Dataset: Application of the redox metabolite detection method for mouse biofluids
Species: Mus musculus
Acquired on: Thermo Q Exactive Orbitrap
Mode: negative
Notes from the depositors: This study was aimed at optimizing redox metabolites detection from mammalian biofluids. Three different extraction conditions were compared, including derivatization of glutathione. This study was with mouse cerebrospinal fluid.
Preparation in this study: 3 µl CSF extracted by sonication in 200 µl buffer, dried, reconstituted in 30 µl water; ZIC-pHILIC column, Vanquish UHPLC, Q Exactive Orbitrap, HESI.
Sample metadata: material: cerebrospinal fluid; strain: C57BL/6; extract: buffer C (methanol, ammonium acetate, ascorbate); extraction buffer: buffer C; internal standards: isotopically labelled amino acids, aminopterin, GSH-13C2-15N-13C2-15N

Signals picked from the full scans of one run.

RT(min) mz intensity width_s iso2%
20.60 72.970 1.3e5 36 -
20.60 236.861 6.3e4 16 -
20.60 172.917 4.6e4 38 -
20.62 360.827 2.7e4 28 -
20.62 134.047 2.7e4 20 -
20.62 358.800 2.4e4 19 -
20.65 118.958 4.4e4 35 -
20.65 95.986 3.9e4 27 -
20.65 306.985 3.0e4 5 -
20.67 222.885 4.6e4 24 -
20.67 426.799 2.4e4 27 -
20.67 156.908 2.1e4 15 -
20.67 177.029 2.1e4 11 -
20.67 151.051 2.0e4 26 -
20.73 328.888 2.2e4 3 -
20.73 450.816 2.1e4 5 -
20.82 306.985 4.4e4 5 -
20.82 364.991 4.2e4 3 -
20.83 127.999 2.2e4 21 -
20.90 255.919 2.0e4 6 -
20.93 240.950 2.1e4 6 -
